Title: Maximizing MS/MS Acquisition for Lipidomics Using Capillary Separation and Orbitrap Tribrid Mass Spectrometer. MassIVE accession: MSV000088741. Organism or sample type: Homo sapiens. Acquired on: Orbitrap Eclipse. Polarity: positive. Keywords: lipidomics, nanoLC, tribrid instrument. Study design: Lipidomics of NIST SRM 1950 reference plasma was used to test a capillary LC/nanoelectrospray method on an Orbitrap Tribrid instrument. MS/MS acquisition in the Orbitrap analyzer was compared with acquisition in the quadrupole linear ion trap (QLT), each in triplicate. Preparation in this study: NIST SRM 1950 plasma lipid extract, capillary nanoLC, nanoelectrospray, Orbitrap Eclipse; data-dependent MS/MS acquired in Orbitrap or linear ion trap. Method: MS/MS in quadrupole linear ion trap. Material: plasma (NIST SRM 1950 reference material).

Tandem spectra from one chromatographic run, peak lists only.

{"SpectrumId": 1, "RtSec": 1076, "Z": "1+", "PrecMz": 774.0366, "mz": [508.9720, 466.8330, 512.8040, 540.8090, 239.0180, 603.9310, 713.9421, 225.1060, 398.9260, 371.0571, 226.0360, 235.2350, 278.2630, 296.1960, 228.1760, 221.0191, 576.9850, 212.2051, 226.8521, 95.0690, 240.1550, 524.8931], "I": [100.0, 80.8, 77.0, 60.9, 58.7, 52.8, 50.7, 49.4, 40.1, 38.0, 36.1, 35.0, 34.8, 34.2, 32.6, 29.6, 28.9, 26.4, 26.2, 26.0, 23.7, 23.7]}

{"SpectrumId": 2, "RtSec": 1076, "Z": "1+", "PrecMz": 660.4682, "mz": [387.2791, 213.1241, 625.4451, 226.9870, 369.1910, 184.0370, 469.3080, 455.3571, 483.2641, 199.1570, 313.3750, 97.0711, 125.1251, 89.0340, 156.9240, 83.0701, 86.1010, 436.1840, 175.0650, 139.1190, 123.0770, 143.0671], "I": [100.0, 92.2, 91.0, 75.5, 70.5, 69.3, 68.8, 65.0, 39.8, 26.2, 16.0, 15.0, 13.2, 12.2, 12.0, 10.5, 10.2, 10.2, 10.1, 10.0, 9.9, 9.7]}

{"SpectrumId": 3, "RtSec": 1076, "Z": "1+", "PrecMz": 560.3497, "mz": [502.3270, 104.0731, 488.3210, 543.2520, 432.1010, 501.3300, 319.2320, 133.1170, 432.4040, 375.9901, 393.1400, 420.2681, 431.1760, 525.4270, 543.7040, 502.8980, 526.3931, 104.9781, 164.8760, 516.3331, 88.1181, 95.0860], "I": [100.0, 68.4, 49.7, 47.0, 45.6, 33.4, 31.1, 24.7, 24.5, 22.9, 22.7, 19.5, 19.5, 19.3, 18.8, 15.9, 15.6, 15.4, 15.0, 14.9, 13.9, 13.6]}

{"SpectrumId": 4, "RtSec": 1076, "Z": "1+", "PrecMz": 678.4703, "mz": [184.0520, 185.0421, 491.3760], "I": [100.0, 14.3, 5.2]}

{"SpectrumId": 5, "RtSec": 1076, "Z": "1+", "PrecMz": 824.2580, "mz": [340.3500, 341.3181, 624.4980, 284.2010, 283.2260, 285.1031, 202.0760, 402.2810, 403.2320, 366.3231, 84.1120, 367.4130, 623.4160, 184.1700], "I": [100.0, 92.9, 39.2, 29.4, 12.1, 10.1, 9.9, 8.6, 7.4, 5.9, 5.6, 5.5, 5.2, 4.0]}

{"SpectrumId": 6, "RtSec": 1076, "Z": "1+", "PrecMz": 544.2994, "mz": [184.0381, 485.2620, 526.3850, 342.3451, 343.3640, 102.0880, 86.1030, 64.9000, 344.2880, 339.3210, 376.2810], "I": [100.0, 48.0, 14.8, 12.4, 10.3, 8.9, 8.3, 7.4, 6.9, 4.8, 4.2]}

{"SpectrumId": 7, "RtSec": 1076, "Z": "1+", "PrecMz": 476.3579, "mz": [381.3150, 239.0421, 225.0060, 221.0611, 369.1281, 299.0601, 295.0840, 149.0081, 167.0421, 281.0130, 339.3000, 117.0110, 364.2050, 355.0180, 313.1400, 226.9970, 73.0871, 91.0171, 159.0441, 309.1820, 420.2890, 441.3560], "I": [100.0, 80.7, 79.4, 73.2, 68.0, 67.9, 57.9, 50.3, 38.7, 20.6, 19.0, 18.6, 15.8, 14.2, 13.1, 12.2, 11.5, 10.5, 8.1, 7.5, 6.5, 6.2]}

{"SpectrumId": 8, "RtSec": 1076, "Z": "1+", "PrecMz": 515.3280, "mz": [459.3420, 441.3550, 403.2950, 385.2240, 347.1981], "I": [100.0, 39.2, 20.2, 6.3, 5.9]}

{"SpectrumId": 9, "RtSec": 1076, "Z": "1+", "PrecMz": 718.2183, "mz": [240.2090, 184.0141, 222.1980, 109.1351, 95.1040, 196.2210, 123.1080, 81.0400, 97.0491, 83.0750, 66.9840, 112.0760, 137.1550, 98.0770, 126.1270, 386.8221, 428.7161, 257.9970, 485.7921, 166.1480, 179.1730, 69.0400], "I": [100.0, 58.2, 45.8, 37.4, 35.3, 32.5, 29.5, 26.5, 21.1, 12.8, 10.2, 9.5, 8.8, 8.2, 8.0, 7.6, 6.4, 5.7, 5.6, 5.6, 5.1, 4.8]}

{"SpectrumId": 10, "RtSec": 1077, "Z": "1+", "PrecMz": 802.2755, "mz": [282.2520, 308.1801, 226.1460, 95.0470, 81.0480, 290.2151, 281.2770, 184.0951, 224.2241, 97.1110, 264.2050, 265.1230, 201.1300, 441.3730, 280.2480, 83.0260, 196.0880, 121.0840], "I": [100.0, 73.2, 14.3, 11.4, 10.4, 10.2, 8.7, 7.9, 7.3, 7.0, 6.0, 5.8, 5.1, 5.0, 4.7, 4.7, 4.2, 4.1]}

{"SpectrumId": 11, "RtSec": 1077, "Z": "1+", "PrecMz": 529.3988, "mz": [184.0820, 104.1381, 102.1281, 510.3760, 88.0951, 86.0870, 85.0600, 258.0831, 133.0231], "I": [100.0, 79.5, 57.8, 24.6, 16.6, 6.7, 6.0, 5.6, 4.1]}

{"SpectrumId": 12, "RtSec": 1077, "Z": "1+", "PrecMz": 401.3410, "mz": [383.3730, 365.2561, 123.1520, 175.0350, 133.0780, 80.9700, 82.9591, 345.1720, 95.1121, 177.1490, 109.0081, 161.1061, 173.0391, 56.9770, 163.1251, 149.0670, 159.1021, 327.0991, 355.3460, 247.1481, 203.0181, 136.9790], "I": [100.0, 74.4, 34.1, 33.5, 31.5, 31.3, 28.4, 27.3, 26.9, 25.8, 25.7, 25.5, 25.2, 24.6, 24.1, 21.9, 21.5, 20.1, 19.6, 19.4, 19.2, 18.8]}
